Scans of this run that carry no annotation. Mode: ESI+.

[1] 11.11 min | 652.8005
0-10%: 87.044,99.081,115.077,157.118,166.125,175.133,233.172,389.249,447.292,505.340,563.379,621.419,649.116,649.437 | 10-50%: 108.086,117.089,137.106,338.112 | 50-100%: 337.105

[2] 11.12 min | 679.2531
0-10%: 286.881,288.880,338.104,367.142,677.405,677.467 | 10-50%: 337.105,366.139 | 50-100%: 365.136

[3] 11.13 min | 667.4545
0-10%: 117.091,175.129,313.199,342.220,351.226,380.246,380.749,389.250,409.266,438.285,447.293,467.310,467.809,496.326,496.829,505.335,525.352,554.872,563.377,621.412,622.419 | 50-100%: 667.454

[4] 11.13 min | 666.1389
10-50%: 117.091,157.103,175.132,244.166,261.134,409.770,429.281,438.793,467.810,496.832,545.364,564.376 | 50-100%: 380.244,389.251,409.269,438.291,447.294,467.309,496.330,505.336,563.376,621.420

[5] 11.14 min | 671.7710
0-10%: 667.452,667.785,669.126,669.444 | 10-50%: 668.794 | 50-100%: 668.122,668.458

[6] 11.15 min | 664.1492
10-50%: 117.092,175.132,233.175,380.747,400.260,409.771,496.825,525.851,554.371 | 50-100%: 380.246,389.250,409.267,438.287,438.791,447.295,467.310,467.811,496.329,505.337,525.346,563.377,621.422

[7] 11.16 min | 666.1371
10-50%: 175.134,313.199,342.220,371.242,409.769,438.792,467.811,496.833,525.350,554.373,564.381 | 50-100%: 117.091,380.247,389.251,409.266,438.288,447.295,467.308,496.331,505.335,563.380,621.420

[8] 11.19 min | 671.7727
0-10%: 286.885,669.457 | 10-50%: 667.791,668.791,669.126 | 50-100%: 668.122,668.458

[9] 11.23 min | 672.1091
0-10%: 174.067,268.871,286.881,288.879,481.234,505.330,506.347,539.268,563.382,564.383,621.425,622.420,655.359,667.443,667.781,669.931,672.118 | 10-50%: 668.121,669.127,669.452 | 50-100%: 668.459,668.794

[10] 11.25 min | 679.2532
0-10%: 288.879,676.788,677.407,677.452 | 10-50%: 337.103,338.108,366.140,677.120 | 50-100%: 365.137

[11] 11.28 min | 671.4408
0-10%: 667.453,669.132 | 10-50%: 668.791 | 50-100%: 667.788,668.124,668.456

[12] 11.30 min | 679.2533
0-10%: 313.197,367.145,409.263,438.286,447.297,467.309,505.334,525.362 | 10-50%: 337.104,338.109,366.141,676.790,677.120,677.411,677.454 | 50-100%: 365.137

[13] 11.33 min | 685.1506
10-50%: 115.076,117.086,175.137,337.106,380.244,380.746,447.285,467.809,495.818,496.333,506.340,525.348,554.379,554.871,563.380,583.392,621.414,679.462 | 50-100%: 409.268,438.291,467.310,505.335

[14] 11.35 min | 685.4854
10-50%: 115.075,117.091,313.200,371.239,389.253,438.786,467.808,487.317,583.389,680.470 | 50-100%: 175.131,380.240,409.269,438.289,447.293,467.310,496.332,505.336,525.351,563.376,621.421,679.466

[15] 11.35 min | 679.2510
0-10%: 157.103,186.124,351.218,371.237,380.245,389.252,445.277,447.286,467.314,467.814,495.324,505.334,554.369 | 10-50%: 338.109,366.140,409.264,438.288,676.786,677.119,677.455 | 50-100%: 337.105,365.137

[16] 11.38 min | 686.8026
0-10%: 117.093,175.132,186.124,233.174,351.221,371.243,380.243,389.251,409.269,438.287,438.786,447.291,467.312,467.806,496.329,505.336,525.350,563.376,621.413,679.462,680.468 | 50-100%: 686.802

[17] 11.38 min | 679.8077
0-10%: 115.078,380.244,409.773,438.784,467.810,496.833,554.373,563.381,677.414 | 10-50%: 337.104,338.104,366.138,389.253,409.268,438.285,447.294,467.309,496.327,505.336,677.125,677.452 | 50-100%: 365.136

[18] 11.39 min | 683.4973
10-50%: 175.133,337.108,409.770,438.788,525.350,525.852,554.371,563.379,621.422 | 50-100%: 365.135,366.141,380.249,389.252,409.268,438.286,447.293,467.306,467.812,496.330,496.833,505.337,679.464

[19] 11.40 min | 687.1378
0-10%: 117.091,157.103,313.200,351.227,380.248,389.250,409.267,438.288,438.791,447.295,467.307,467.809,496.329,496.833,505.336,525.349,563.377,564.380,621.420,679.462,680.464 | 50-100%: 687.137

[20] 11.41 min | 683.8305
10-50%: 117.091,313.203,337.106,365.133,371.241,409.765,438.787,467.811,496.834,525.351,554.876,621.419 | 50-100%: 380.245,389.248,409.267,438.287,447.293,467.309,496.329,505.334,563.375,679.460

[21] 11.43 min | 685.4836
10-50%: 117.090,175.135,313.199,371.238,380.242,380.751,438.791,496.838,525.352,554.373,622.423 | 50-100%: 389.251,409.268,409.769,438.286,447.290,467.312,496.329,505.335,563.376,621.422,679.464

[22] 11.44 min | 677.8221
0-10%: 117.091,313.199,331.206,380.745,429.283,525.349,554.371,563.371,621.428 | 10-50%: 337.105,338.110,366.140,380.246,389.253,409.267,438.287,438.791,447.295,467.309,496.329,505.335 | 50-100%: 365.137

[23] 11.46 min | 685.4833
10-50%: 117.091,351.223,371.244,380.748,409.772,438.791,439.291,467.814,525.350,525.854,563.380,680.459 | 50-100%: 380.244,389.252,409.267,438.288,447.293,467.307,496.331,505.334,621.416,679.465

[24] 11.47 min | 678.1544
0-10%: 175.134,338.107,380.747,525.352,563.383 | 10-50%: 117.091,186.124,337.105,351.221,366.136,380.243,389.245,409.266,409.774,438.286,447.293,467.310,467.811,496.329,496.831,505.336 | 50-100%: 365.137

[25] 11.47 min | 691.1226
0-10%: 688.473 | 10-50%: 687.135,688.139 | 50-100%: 687.469,687.804

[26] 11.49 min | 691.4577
0-10%: 505.335,679.468,687.137,688.805 | 10-50%: 687.469,688.471 | 50-100%: 687.806,688.140

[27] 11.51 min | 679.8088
10-50%: 117.091,313.200,331.212,337.106,338.107,351.226,366.140,380.244,389.252,409.266,438.285,438.788,447.294,467.311,467.807,496.331,505.334,525.348,554.372,563.374,621.418 | 50-100%: 365.135

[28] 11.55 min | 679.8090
0-10%: 467.810,496.827,525.851 | 10-50%: 117.090,337.105,338.110,366.140,380.244,389.250,409.268,409.767,438.288,438.790,447.295,467.308,496.328,505.335,525.352,563.374,621.421,677.409 | 50-100%: 365.136

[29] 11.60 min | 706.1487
0-10%: 371.239,380.244,389.252,438.290,467.316,496.324 | 10-50%: 366.140 | 50-100%: 365.136,706.150

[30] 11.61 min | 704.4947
0-10%: 380.248,389.248,409.264,438.288,447.298,467.306,503.321,505.331,525.350,563.377,583.398,679.456 | 10-50%: 366.140 | 50-100%: 365.134

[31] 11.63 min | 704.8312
0-10%: 244.161,351.225,380.244,409.266,409.771,438.291,447.294,496.329,496.825,497.342,505.317,563.379,677.451 | 10-50%: 175.130,186.125,366.139,389.250,467.310,467.813,525.359 | 50-100%: 365.135

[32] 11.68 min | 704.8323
10-50%: 175.133,186.124,273.182,366.141,380.245,389.251,409.265,409.773,438.282,438.787,447.292,467.310,467.813,496.329,505.336,525.848,554.367,563.378,564.379,621.418,679.464 | 50-100%: 365.137

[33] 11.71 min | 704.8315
10-50%: 186.124,342.223,351.226,366.140,380.248,380.749,389.252,409.267,409.769,438.287,447.292,467.310,467.814,496.326,505.331,525.348,554.372,563.379,621.422,622.429,679.466 | 50-100%: 365.136

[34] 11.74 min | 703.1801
10-50%: 117.092,175.133,313.199,351.225,371.238,380.247,389.253,438.790,467.812,496.833,505.333,554.367,621.423 | 50-100%: 365.137,409.267,438.289,447.293,467.307,496.328,525.354,563.377,679.460

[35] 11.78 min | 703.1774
10-50%: 117.092,175.134,186.123,371.239,409.768,438.789,467.810,496.330,496.834,525.853 | 50-100%: 365.137,380.245,389.251,409.267,438.288,447.292,467.310,505.337,525.351,563.379,621.422,679.460

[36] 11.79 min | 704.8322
10-50%: 175.134,186.125,313.201,371.242,380.249,380.748,389.252,438.797,496.828,505.338,525.353,525.852,563.378 | 50-100%: 365.138,409.266,438.289,447.295,467.309,467.808,496.332,621.420,679.459

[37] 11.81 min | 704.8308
10-50%: 99.081,117.092,175.131,313.198,351.224,380.246,389.254,438.788,467.812,496.328,525.350,554.372,563.377,621.421,680.460 | 50-100%: 365.137,409.270,438.289,447.295,467.310,505.338,679.463

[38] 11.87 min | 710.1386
0-10%: 706.151,707.821 | 10-50%: 365.136,707.488 | 50-100%: 706.483,706.818,707.153

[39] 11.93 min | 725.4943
0-10%: 365.139,380.247,409.273,495.325,496.329,496.828,621.410,679.454 | 50-100%: 725.495

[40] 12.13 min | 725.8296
0-10%: 380.242,389.251,409.266,438.290,447.289,467.306,467.811,496.321,505.332,525.356,525.852,545.363,554.378,563.371,583.386,621.423,679.454,680.473,723.498 | 50-100%: 725.830

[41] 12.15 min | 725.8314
0-10%: 117.090,140.068,157.105,273.186,313.196,351.726,389.248,409.266,409.765,438.789,447.293,467.303,467.810,496.326,525.348,554.367,563.376,621.416,679.453,706.157,724.243 | 50-100%: 725.830

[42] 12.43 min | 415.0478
0-10%: 150.063,150.983,168.995,212.983 | 10-50%: 105.034,195.008,239.001,283.025 | 50-100%: 149.059

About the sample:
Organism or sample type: Homo sapiens
Instrument: maXis
Preparation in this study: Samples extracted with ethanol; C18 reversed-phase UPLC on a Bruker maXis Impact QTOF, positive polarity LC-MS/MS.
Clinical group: healthy late preterm infant
Material: skin swab
Method: C18 RP-UPLC maXis Impact positive mode
